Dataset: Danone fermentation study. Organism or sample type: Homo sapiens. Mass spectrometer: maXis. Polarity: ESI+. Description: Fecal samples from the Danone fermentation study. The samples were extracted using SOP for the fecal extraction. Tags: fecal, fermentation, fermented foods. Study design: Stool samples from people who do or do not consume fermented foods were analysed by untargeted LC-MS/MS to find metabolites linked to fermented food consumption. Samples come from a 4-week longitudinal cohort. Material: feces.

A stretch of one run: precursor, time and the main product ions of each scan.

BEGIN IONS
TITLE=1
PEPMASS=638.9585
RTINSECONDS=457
81.0322 306
117.0897 293
175.1280 368
186.1222 368
244.1625 325
291.2152 393
337.1024 999
447.2950 306
503.3186 306
637.4257 381
END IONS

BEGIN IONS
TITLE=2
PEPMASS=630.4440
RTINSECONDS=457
117.0891 598
175.1333 511
186.1241 999
215.1450 535
233.1763 381
244.1651 388
273.1860 411
597.3625 334
621.4211 287
627.3685 297
END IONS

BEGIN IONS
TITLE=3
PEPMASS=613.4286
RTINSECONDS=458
233.1333 35
310.2832 44
328.2284 95
375.2052 40
510.0957 37
603.4239 38
610.3763 50
611.3927 121
611.4315 74
613.4318 999
END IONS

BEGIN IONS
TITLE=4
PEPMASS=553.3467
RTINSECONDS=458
87.0442 69
173.1621 64
270.3005 69
401.2882 58
483.2851 57
550.6279 122
550.8574 72
551.3276 300
551.6434 67
553.3509 999
END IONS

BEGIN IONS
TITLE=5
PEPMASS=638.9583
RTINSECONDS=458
117.0910 999
206.1381 422
233.1730 352
273.1843 471
305.2401 324
337.1059 936
338.1050 302
533.3702 289
563.3754 331
638.9631 422
END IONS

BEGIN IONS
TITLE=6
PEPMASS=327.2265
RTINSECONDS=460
132.8854 68
135.1200 57
140.1156 50
154.1565 49
172.1344 63
269.1357 75
285.2932 144
325.1360 92
325.1975 999
327.2260 832
END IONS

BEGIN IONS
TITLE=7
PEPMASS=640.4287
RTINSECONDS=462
117.0893 85
156.1140 73
186.1284 188
337.1069 133
338.1096 75
357.2713 65
563.3605 73
637.3148 77
638.4092 122
640.4288 999
END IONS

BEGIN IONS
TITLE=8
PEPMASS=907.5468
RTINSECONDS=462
115.1130 25
183.2184 29
445.3173 48
503.2237 37
664.3691 29
863.5658 36
875.5964 26
904.5648 31
905.6161 27
907.5491 999
END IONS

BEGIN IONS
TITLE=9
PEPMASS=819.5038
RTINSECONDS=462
135.0026 50
380.7557 45
415.1775 54
481.2559 45
670.9821 65
816.5988 50
816.6385 84
817.5571 82
817.6382 44
819.4996 999
END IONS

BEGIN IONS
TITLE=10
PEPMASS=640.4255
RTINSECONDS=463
149.1354 84
185.1233 102
214.1455 99
325.1975 239
337.1077 139
353.3020 82
589.3494 82
637.4244 195
637.5387 77
640.4219 999
END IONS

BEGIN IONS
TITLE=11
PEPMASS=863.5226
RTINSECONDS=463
226.9503 51
401.2854 43
459.2183 38
526.2916 46
551.3161 99
552.3244 44
657.1371 48
860.5576 51
860.6183 41
863.5224 999
END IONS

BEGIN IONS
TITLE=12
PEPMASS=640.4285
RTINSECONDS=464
175.1338 31
186.9143 47
325.1943 95
337.1096 45
604.9050 53
637.5337 53
637.9413 42
638.5345 56
638.8736 34
640.4279 999
END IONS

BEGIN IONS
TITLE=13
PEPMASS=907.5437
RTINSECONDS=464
90.9796 44
222.0634 38
226.9549 86
357.2703 43
445.3166 41
489.3282 44
489.3593 46
590.5382 38
664.7070 46
907.5511 999
END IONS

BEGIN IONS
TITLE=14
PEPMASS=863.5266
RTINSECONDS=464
203.0298 34
445.3226 31
460.8141 32
489.3354 42
547.2593 37
551.3207 120
552.3280 44
819.1624 40
859.5928 36
863.5234 999
END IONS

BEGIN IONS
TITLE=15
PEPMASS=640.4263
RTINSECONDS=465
115.0737 45
216.9166 51
325.2070 84
326.1954 47
337.1025 85
637.3935 96
637.5323 61
637.8945 42
638.5351 42
640.4293 999
END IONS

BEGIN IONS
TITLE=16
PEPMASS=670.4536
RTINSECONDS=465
140.0662 68
175.1301 70
226.9482 59
226.9999 60
365.1008 57
365.1243 70
625.3301 70
663.8271 64
667.5166 73
670.4573 999
END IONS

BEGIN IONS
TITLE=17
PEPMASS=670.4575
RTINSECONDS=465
186.1231 80
237.2193 33
365.1393 63
635.4413 40
640.4229 34
667.4277 49
667.5013 42
667.9904 75
668.5090 63
670.4536 999
END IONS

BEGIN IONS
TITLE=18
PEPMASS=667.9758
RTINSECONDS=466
117.0872 446
140.1423 340
175.1319 369
226.9487 466
320.8652 398
326.1945 524
365.1375 999
494.5080 766
665.4751 417
666.4683 815
END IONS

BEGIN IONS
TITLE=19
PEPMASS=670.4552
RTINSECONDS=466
117.0883 73
134.0568 21
175.1334 29
226.9480 22
252.8687 23
302.2055 22
325.1993 28
365.1407 30
667.9839 22
670.4579 999
END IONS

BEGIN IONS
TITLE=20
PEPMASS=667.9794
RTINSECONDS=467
101.0960 548
166.0905 563
175.1342 535
226.9498 647
244.1483 535
312.3041 788
583.3892 563
655.9617 506
664.4463 548
665.4382 999
END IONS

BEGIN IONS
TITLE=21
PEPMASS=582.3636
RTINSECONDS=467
90.9814 97
158.9710 130
184.0449 101
186.9088 117
226.9389 94
270.9120 104
297.2414 175
490.3311 97
545.3735 94
582.3663 999
END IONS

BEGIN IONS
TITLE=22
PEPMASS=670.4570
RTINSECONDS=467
117.0893 30
186.1199 27
215.1489 32
273.1751 18
331.2097 18
365.1406 28
667.4336 18
667.9756 46
668.4724 22
670.4565 999
END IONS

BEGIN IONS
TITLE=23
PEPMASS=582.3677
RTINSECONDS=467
87.0431 75
158.9613 66
184.8888 49
242.8969 44
298.3086 60
489.3587 43
553.3287 43
561.6697 47
579.9080 65
582.3683 999
END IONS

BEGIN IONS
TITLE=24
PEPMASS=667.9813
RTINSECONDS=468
186.1238 333
215.1396 291
233.1707 366
365.1319 441
494.5124 281
621.4106 211
664.4372 239
665.3909 216
665.4410 305
667.9761 999
END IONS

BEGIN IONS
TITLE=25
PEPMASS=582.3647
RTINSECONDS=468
87.0450 68
124.1197 30
175.1359 28
235.1648 42
258.1350 28
511.3720 35
530.8444 79
559.3601 83
579.8680 45
582.3674 999
END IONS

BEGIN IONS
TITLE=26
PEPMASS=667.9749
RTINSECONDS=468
117.0898 442
186.1211 471
226.9530 663
242.1343 357
244.1723 414
331.2252 457
505.3322 414
506.3319 400
665.4357 642
667.9836 999
END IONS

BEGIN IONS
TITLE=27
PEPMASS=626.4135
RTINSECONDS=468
87.0412 121
137.0551 59
161.0144 71
215.1428 61
216.9213 69
226.9466 105
569.2161 63
604.4282 77
624.6297 75
626.4158 999
END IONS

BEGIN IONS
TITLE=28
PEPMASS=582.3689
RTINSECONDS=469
87.0424 48
200.1222 42
226.9580 31
273.1819 24
337.1107 35
545.8686 25
559.3604 43
579.8898 52
580.8164 28
582.3681 999
END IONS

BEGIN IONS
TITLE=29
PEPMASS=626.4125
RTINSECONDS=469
200.1164 95
248.1647 93
259.1144 91
261.1163 103
288.1834 118
362.9161 109
622.9197 97
623.3737 144
623.4085 138
626.4095 999
END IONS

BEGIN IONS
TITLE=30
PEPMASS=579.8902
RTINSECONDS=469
87.0433 999
101.0995 799
186.9171 659
263.8277 659
403.2464 639
445.8269 739
473.2744 879
487.3440 819
536.9949 739
579.8846 939
END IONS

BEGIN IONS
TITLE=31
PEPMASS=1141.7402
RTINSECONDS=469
158.9661 71
177.1124 57
226.9470 118
337.0954 54
388.8502 55
398.0435 59
776.8902 62
1095.7377 92
1138.7770 59
1141.7408 999
END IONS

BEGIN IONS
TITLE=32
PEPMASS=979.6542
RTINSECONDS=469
128.9565 144
226.9540 406
532.7823 102
609.3270 123
775.5922 105
846.2655 105
907.5445 105
934.1364 114
976.6965 108
979.6592 999
END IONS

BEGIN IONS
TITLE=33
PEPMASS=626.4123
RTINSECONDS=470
216.9162 77
287.1982 66
337.0945 66
445.3128 49
516.8294 52
603.9157 53
622.8993 66
623.4198 95
624.4876 61
626.4126 999
END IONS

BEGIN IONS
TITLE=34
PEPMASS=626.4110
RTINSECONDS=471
81.0321 96
200.9558 98
244.1693 65
261.1075 105
304.1596 65
365.1385 90
623.0548 72
623.3845 65
623.9133 66
626.4073 999
END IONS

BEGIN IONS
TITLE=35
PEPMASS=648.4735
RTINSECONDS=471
108.0855 109
117.0883 50
167.1306 39
175.1293 65
176.1379 65
233.1736 47
337.1032 999
338.1043 187
339.1006 41
645.4814 73
END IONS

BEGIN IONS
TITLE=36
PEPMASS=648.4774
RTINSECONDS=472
87.0479 40
99.0810 65
117.0888 95
166.1315 40
233.1754 49
337.1038 999
338.1081 153
342.2268 46
645.4797 100
646.4896 55
END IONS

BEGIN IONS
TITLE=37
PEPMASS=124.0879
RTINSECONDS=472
83.0589 97
85.9479 124
115.9616 76
124.0872 999
END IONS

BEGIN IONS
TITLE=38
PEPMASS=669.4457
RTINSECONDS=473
90.9754 62
184.8812 81
213.0964 57
302.2046 85
404.8953 66
407.2028 81
487.3229 65
667.4333 70
667.4841 79
669.4476 999
END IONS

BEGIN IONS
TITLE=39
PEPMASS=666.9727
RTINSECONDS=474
117.0903 595
215.1439 523
226.8852 511
226.9536 797
272.1603 654
273.1901 678
302.7062 904
663.4225 999
663.9442 654
665.4453 833
END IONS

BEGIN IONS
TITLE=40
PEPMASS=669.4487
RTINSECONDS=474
90.9751 80
184.8892 50
206.1462 53
226.9558 62
365.1408 68
659.4868 81
666.7435 59
667.4669 54
667.5298 74
669.4529 999
END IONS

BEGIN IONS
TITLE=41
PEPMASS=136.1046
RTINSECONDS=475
96.0798 226
121.0898 999
122.0920 175
END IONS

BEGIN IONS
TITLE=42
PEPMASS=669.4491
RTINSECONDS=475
226.9494 32
325.2008 22
330.2245 27
659.9716 21
666.7572 29
666.9653 36
667.0912 38
667.4712 29
667.5449 24
669.4474 999
END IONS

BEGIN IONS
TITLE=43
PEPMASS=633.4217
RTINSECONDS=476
158.9657 342
207.1272 110
226.9539 390
362.9209 106
430.9003 164
493.4799 106
597.3463 129
631.3918 168
631.4493 145
633.4242 999
END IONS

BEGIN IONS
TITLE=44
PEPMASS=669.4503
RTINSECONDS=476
115.0738 61
185.1124 59
226.9520 36
243.1646 40
283.2617 37
659.4709 43
666.7516 69
666.9728 57
667.4810 36
669.4479 999
END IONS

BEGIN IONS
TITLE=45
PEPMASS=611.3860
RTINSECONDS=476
90.9756 69
135.0033 69
184.8911 74
200.9514 143
283.2630 74
410.8497 67
417.2466 67
588.8865 86
609.3472 78
611.3916 999
END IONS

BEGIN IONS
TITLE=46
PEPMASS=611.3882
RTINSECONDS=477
87.0420 80
200.9515 72
569.8732 47
588.3981 51
589.3907 69
608.7042 51
608.9174 69
609.3299 56
609.4290 60
611.3884 999
END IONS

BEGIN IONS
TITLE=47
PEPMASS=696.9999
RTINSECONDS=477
90.9785 211
186.1207 270
273.1869 291
311.2942 291
337.1033 999
661.4980 233
693.3351 254
693.5312 333
694.4735 217
696.9922 486
END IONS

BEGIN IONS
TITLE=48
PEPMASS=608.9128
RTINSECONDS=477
87.0435 999
117.0901 341
200.9544 507
268.9570 285
284.1476 246
294.2437 246
447.2150 270
567.8454 270
589.3976 270
607.3195 254
END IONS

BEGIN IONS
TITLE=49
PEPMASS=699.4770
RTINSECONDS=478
117.0900 40
175.1328 40
226.9439 27
244.1640 30
291.2173 28
337.1030 38
696.4166 27
696.9978 55
697.5054 30
699.4799 999
END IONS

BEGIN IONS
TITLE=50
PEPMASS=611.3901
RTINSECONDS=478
87.0449 87
200.1273 82
261.1687 39
472.9047 53
608.0314 47
608.3585 56
608.9129 89
609.3320 82
609.4166 84
611.3899 999
END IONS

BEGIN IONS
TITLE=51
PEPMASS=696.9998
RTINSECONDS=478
117.0906 720
118.0955 534
226.9482 755
244.1617 616
337.0996 685
338.1060 476
408.2987 500
561.7188 523
678.5886 593
696.9964 999
END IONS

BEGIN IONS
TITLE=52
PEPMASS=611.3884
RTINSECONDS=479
87.0429 59
200.1180 34
229.1421 50
258.1609 27
337.1024 35
608.0691 25
608.3727 33
608.9141 54
609.4122 76
611.3892 999
END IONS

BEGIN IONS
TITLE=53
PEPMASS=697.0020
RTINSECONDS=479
117.0903 999
175.1367 772
226.9514 757
244.1606 363
245.1747 356
337.1038 765
389.2395 371
563.3707 553
688.5033 379
696.9932 855
END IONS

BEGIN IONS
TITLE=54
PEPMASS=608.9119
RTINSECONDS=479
81.0316 224
87.0445 739
258.1523 236
273.2006 230
337.1049 242
588.3846 333
588.8878 297
588.9905 254
605.4313 248
608.9074 999
END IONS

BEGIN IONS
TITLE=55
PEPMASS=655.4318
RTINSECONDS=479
158.9621 60
185.1181 50
337.0721 64
337.1045 498
338.1111 378
339.1090 113
643.9606 52
652.4000 126
652.7390 57
655.4324 999
END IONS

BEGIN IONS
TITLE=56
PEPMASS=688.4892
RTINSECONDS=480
81.0310 284
117.0902 999
157.1053 200
175.1323 484
186.1253 816
215.1423 613
233.1723 217
244.1675 380
291.2180 259
447.2897 196
END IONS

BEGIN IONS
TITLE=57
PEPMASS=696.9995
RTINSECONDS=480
117.0910 999
175.1323 697
176.1415 508
215.1442 611
226.9529 629
233.1741 852
273.1740 439
360.2403 448
563.3870 732
694.4500 456
END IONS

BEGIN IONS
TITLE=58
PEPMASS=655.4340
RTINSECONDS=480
87.0469 85
190.9202 68
235.1613 91
337.0999 278
338.1078 252
585.4171 73
652.0724 71
652.4102 165
652.7284 73
655.4338 999
END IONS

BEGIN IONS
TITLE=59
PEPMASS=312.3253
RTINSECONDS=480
131.0836 52
149.0582 245
166.7912 67
184.2036 64
226.9508 58
239.1452 64
270.2546 64
290.0691 55
310.3077 64
312.3287 999
END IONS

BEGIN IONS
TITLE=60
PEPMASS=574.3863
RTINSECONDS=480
81.0341 77
184.8905 99
337.0967 177
365.1372 85
383.2573 59
443.1483 59
538.8109 56
571.3658 110
571.8550 97
574.3872 999
END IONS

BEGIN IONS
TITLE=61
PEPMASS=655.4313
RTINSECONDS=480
229.1381 40
337.1055 201
338.1118 182
339.1111 39
575.4674 34
652.0808 79
652.4116 106
652.9581 34
653.4415 47
655.4336 999
END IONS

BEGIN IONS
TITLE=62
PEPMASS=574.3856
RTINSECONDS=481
87.0403 46
184.8847 47
206.1382 44
261.1104 55
337.1044 166
345.2342 66
571.8761 50
572.3519 55
572.8785 50
574.3881 999
END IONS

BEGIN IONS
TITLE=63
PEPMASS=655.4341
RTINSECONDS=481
258.1233 53
337.1064 258
338.1048 212
339.1124 70
619.4233 60
651.7061 65
652.0770 77
652.4144 96
653.4572 59
655.4305 999
END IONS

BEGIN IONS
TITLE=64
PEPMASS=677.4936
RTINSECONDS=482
175.1330 405
200.9515 170
291.2135 130
337.1059 632
338.1017 135
365.1366 999
366.1366 237
425.3080 162
536.5399 644
537.5463 325
END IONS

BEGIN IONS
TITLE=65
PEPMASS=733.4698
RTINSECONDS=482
226.9505 165
620.0867 125
699.4715 999
699.9731 519
700.4644 142
700.9843 156
730.4664 206
730.5238 136
731.4314 240
733.4781 139
END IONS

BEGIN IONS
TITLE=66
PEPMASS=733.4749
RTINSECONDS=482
274.1700 100
479.2328 109
634.1102 114
698.4914 119
699.4847 999
699.9777 377
700.4732 263
701.4684 109
730.4799 144
731.4460 206
END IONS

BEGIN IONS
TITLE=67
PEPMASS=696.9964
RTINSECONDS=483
81.0286 306
273.1918 412
332.2183 312
389.2589 293
447.2931 743
505.3350 705
621.4227 381
677.9926 306
688.4935 400
696.9998 999
END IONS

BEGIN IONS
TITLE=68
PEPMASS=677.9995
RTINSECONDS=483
175.1303 103
200.9554 98
204.1599 78
226.9464 108
337.1061 390
365.1356 999
366.1437 220
536.5412 279
537.5402 87
675.4576 80
END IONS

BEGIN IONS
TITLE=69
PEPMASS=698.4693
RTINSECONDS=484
117.0908 154
226.9514 73
244.1676 78
273.1822 79
337.1030 127
563.3746 93
679.4697 79
688.4841 185
695.9861 108
698.4703 999
END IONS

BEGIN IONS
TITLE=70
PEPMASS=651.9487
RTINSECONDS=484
337.1036 999
338.1055 236
649.4555 44
END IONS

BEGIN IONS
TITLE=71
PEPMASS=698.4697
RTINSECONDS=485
117.0895 96
215.1403 63
226.9541 101
273.1863 56
302.2036 47
331.7256 58
337.1006 63
505.3336 46
695.4771 53
698.4686 999
END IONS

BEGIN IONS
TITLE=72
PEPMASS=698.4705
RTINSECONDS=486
175.1294 30
226.9542 35
233.1762 47
273.1863 43
678.5817 33
688.5039 32
695.4704 36
696.0006 45
696.4949 85
698.4697 999
END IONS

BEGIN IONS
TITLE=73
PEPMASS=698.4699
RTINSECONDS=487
117.0890 48
311.0450 37
337.1011 37
340.7523 40
384.3366 57
447.2931 41
621.4143 54
696.0082 37
696.4944 62
698.4669 999
END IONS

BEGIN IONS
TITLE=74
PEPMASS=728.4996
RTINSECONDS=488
117.0894 54
175.1348 42
215.1438 38
226.9529 44
595.3481 32
724.6029 86
725.6205 41
726.0128 49
726.5079 51
728.4979 999
END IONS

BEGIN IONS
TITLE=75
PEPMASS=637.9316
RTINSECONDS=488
87.0449 999
203.1277 330
226.9512 803
325.1970 458
337.1047 366
617.4119 304
617.9092 288
635.4899 340
635.9742 340
637.9306 979
END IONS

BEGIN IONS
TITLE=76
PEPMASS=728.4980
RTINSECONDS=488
117.0914 57
718.0112 25
724.4741 23
724.6050 76
724.9678 64
725.4781 31
725.6212 37
726.0304 42
726.5276 49
728.4972 999
END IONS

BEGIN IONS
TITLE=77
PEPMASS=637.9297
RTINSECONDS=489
87.0443 668
90.9754 419
226.9548 764
325.1995 617
337.1066 441
352.9002 309
365.1413 375
457.3047 301
601.6988 316
637.9345 999
END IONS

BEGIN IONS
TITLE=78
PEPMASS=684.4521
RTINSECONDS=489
214.1393 107
337.0973 68
359.7354 71
365.1335 94
366.1414 82
367.1446 69
507.2797 71
677.6089 76
681.9780 148
684.4544 999
END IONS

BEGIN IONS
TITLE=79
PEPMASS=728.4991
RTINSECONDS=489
186.1267 25
718.5022 18
724.4669 24
724.6168 30
724.9816 22
725.4883 19
725.9773 18
726.0230 88
726.5289 31
728.4982 999
END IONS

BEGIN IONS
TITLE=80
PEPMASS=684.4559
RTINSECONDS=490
117.0884 40
226.9513 101
447.2986 47
640.8576 45
661.4479 85
681.4355 74
681.4717 58
681.9761 91
682.4621 71
684.4553 999
END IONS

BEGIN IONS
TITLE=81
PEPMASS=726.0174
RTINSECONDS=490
117.0921 446
175.1332 377
186.1280 223
506.3487 256
563.3688 267
621.3148 271
723.4035 377
723.4753 223
723.5978 999
724.4760 519
END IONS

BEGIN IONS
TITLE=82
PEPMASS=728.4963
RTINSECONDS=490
117.0897 27
175.1310 21
244.1659 16
273.1881 22
389.2563 13
724.9704 11
725.4659 21
726.0201 45
726.5227 52
728.4982 999
END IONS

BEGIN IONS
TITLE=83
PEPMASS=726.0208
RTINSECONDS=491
117.0917 600
255.1549 258
337.0949 288
447.2936 278
593.3381 375
723.3882 523
723.5961 339
724.3981 392
724.4796 999
726.0128 614
END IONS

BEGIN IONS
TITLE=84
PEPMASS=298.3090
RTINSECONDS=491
85.0990 47
184.8813 68
193.0807 45
228.9567 55
252.8742 76
263.2356 38
279.2644 47
298.3070 999
END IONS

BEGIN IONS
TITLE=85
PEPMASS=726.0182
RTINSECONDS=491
117.0904 785
302.2080 259
447.2983 298
593.3321 301
621.4227 287
722.4861 374
723.3904 543
723.6167 332
724.4661 532
726.0171 999
END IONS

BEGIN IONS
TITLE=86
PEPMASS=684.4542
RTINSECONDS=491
87.0458 59
226.9498 66
287.1863 62
337.1163 59
381.3814 65
661.4433 60
661.9597 61
681.9774 103
682.4674 96
684.4534 999
END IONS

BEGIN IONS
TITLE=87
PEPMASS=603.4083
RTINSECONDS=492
99.0834 41
157.1208 52
162.8997 61
226.9497 75
264.1837 52
297.2507 43
337.1041 46
365.1278 64
601.4377 60
603.4066 999
END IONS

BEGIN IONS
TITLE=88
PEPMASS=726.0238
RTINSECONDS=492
117.0904 536
175.1328 350
215.1425 260
244.1660 260
302.2090 365
621.4199 280
723.3862 301
724.4258 260
724.4720 559
726.0229 999
END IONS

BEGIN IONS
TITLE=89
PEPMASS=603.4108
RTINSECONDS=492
81.0254 45
170.9680 39
175.1278 59
226.9555 55
233.0767 39
337.1085 101
362.9039 45
396.8680 39
601.4221 176
603.4073 999
END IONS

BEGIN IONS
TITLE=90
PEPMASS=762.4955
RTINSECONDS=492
158.9627 120
388.8640 127
473.7639 130
498.9149 120
728.4266 181
728.5022 999
729.0004 970
729.5065 447
730.0117 311
739.5292 260
END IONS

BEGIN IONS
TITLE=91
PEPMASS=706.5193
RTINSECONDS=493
117.0894 657
166.1250 334
175.1330 524
233.1774 587
262.1901 294
291.2173 317
365.1360 999
430.9216 331
702.9780 288
703.6284 317
END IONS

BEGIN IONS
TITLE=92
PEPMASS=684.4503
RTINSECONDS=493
87.0449 83
117.0929 76
214.1401 76
337.1009 69
367.1437 113
632.4377 73
680.9486 168
681.4481 122
681.5557 99
684.4560 999
END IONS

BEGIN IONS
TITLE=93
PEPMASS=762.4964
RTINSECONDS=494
90.9772 189
101.0692 196
157.1237 149
226.9550 236
724.9689 344
728.0078 283
728.4965 999
728.5384 439
729.0043 955
729.4995 847
END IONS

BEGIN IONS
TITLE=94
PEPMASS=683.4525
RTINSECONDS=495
90.9748 491
158.9701 319
337.1067 644
338.1114 373
365.1399 567
366.1406 733
680.4447 963
680.9459 999
681.4420 443
683.4506 987
END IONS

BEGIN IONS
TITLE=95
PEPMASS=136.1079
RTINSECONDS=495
79.0540 26
120.0899 68
121.0863 103
136.1113 999
END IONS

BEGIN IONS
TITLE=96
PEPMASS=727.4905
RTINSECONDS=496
117.0906 57
186.1217 39
215.1464 90
273.1897 41
331.2138 41
599.4301 59
621.4216 48
724.4666 97
724.9911 105
727.4919 999
END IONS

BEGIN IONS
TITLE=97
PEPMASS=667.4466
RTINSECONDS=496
87.0428 416
90.9760 191
117.0895 166
226.9538 352
495.4929 155
599.4261 999
600.4395 333
622.4133 186
646.4266 216
664.4476 211
END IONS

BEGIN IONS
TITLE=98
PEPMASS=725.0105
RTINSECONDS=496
115.0747 999
175.1381 631
186.1258 973
244.1682 596
273.1828 596
389.2547 666
447.2860 614
599.4192 631
722.4866 692
723.4845 570
END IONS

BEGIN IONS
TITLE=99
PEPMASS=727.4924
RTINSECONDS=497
157.1171 61
302.2101 56
361.2520 48
389.2505 63
505.3443 64
724.4727 80
724.9774 89
725.4768 56
725.9681 49
727.4904 999
END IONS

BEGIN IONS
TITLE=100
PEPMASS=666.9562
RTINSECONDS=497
87.0436 999
117.0837 320
599.4329 825
600.4340 325
646.4257 337
646.9188 447
663.4637 918
663.5529 726
664.5715 407
666.9558 947
END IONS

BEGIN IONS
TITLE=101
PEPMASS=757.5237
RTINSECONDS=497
117.0914 112
226.9497 198
255.2081 165
695.5865 134
728.4963 225
754.5385 151
754.6054 227
755.5472 151
755.6138 253
757.5206 999
END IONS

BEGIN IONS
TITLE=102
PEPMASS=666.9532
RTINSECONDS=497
87.0443 528
117.0917 208
203.1278 161
599.4250 483
600.4292 178
646.4180 182
646.9315 157
663.5950 235
664.4525 198
666.9570 999
END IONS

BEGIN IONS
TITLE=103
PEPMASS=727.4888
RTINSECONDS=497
117.0897 41
244.1639 65
337.1047 109
338.1140 51
706.1456 43
724.4753 59
724.9781 100
725.4530 111
725.5135 67
727.4923 999
END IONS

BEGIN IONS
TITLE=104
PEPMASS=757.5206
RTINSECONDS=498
158.9622 90
365.1413 150
366.1412 72
420.8772 65
676.5770 79
728.4960 142
754.5758 76
755.0468 113
755.5460 93
757.5168 999
END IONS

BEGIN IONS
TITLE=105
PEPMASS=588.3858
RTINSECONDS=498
138.0980 73
173.0953 95
184.8861 95
226.9541 110
352.9021 73
514.6556 99
566.3317 86
575.0447 78
586.3842 95
588.3885 999
END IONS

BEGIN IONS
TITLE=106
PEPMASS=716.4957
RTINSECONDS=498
99.0809 182
115.0764 271
117.0885 221
185.1143 155
215.1432 219
447.2877 214
713.4735 999
713.9796 894
714.4745 482
714.9833 187
END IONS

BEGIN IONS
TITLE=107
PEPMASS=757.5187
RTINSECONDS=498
81.0286 36
226.9501 87
365.1364 255
366.1381 37
694.5765 35
754.5125 33
754.5866 32
755.0406 44
755.5557 77
757.5226 999
END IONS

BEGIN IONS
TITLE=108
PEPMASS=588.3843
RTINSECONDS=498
216.9168 57
226.9529 43
233.0787 43
337.0955 58
346.9765 43
553.3708 40
565.3777 78
565.8911 44
585.9036 63
588.3860 999
END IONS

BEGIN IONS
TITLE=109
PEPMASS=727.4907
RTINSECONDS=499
175.1358 44
273.1902 60
320.8591 60
337.1046 915
338.1092 249
724.4996 47
724.9526 63
725.0042 75
725.4529 57
727.4881 999
END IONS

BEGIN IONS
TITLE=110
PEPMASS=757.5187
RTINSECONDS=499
117.0925 38
175.1338 22
216.9181 20
365.1344 204
366.1365 21
728.4797 18
754.5813 50
755.0436 38
755.5385 58
757.5208 999
END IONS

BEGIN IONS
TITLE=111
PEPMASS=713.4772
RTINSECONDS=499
101.0574 55
117.0889 43
387.2300 46
690.4667 52
690.9894 42
710.4070 74
710.4511 46
710.9966 74
711.4567 58
713.4740 999
END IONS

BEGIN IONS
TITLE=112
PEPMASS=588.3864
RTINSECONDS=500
81.0732 44
101.0675 41
216.9226 52
226.9525 69
249.1633 58
252.8688 50
388.8474 44
527.3682 45
565.3824 97
588.3873 999
END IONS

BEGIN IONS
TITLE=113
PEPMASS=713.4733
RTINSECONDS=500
87.0436 51
203.1335 49
226.9503 48
690.9654 68
710.4188 52
710.4587 51
710.9837 71
711.4263 65
711.4998 62
713.4746 999
END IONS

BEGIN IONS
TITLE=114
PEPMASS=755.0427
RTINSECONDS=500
90.9815 243
218.9184 248
244.1659 365
331.2294 260
365.1360 588
561.3699 256
622.4243 281
747.0361 311
753.5334 256
755.0410 999
END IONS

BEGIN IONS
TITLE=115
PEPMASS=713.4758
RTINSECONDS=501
237.1174 25
371.2332 25
619.3909 25
679.4749 28
690.4658 63
691.4918 32
707.4629 27
710.9997 75
711.4691 36
713.4764 999
END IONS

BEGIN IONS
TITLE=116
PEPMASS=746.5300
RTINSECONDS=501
117.0903 999
157.1222 304
186.1251 413
215.1431 554
233.1781 385
244.1618 326
505.3422 395
713.9822 373
744.5058 570
744.8434 501
END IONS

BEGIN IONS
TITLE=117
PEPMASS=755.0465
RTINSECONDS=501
117.0908 399
186.1254 229
215.1509 258
226.9494 290
360.2457 220
365.1371 231
389.2515 293
563.3807 369
751.5132 196
755.0444 999
END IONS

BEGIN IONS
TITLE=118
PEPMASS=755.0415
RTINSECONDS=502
117.0918 561
175.1299 219
215.1428 206
244.1620 233
302.2094 169
387.2383 167
389.2497 244
447.2907 407
505.3454 204
755.0491 999
END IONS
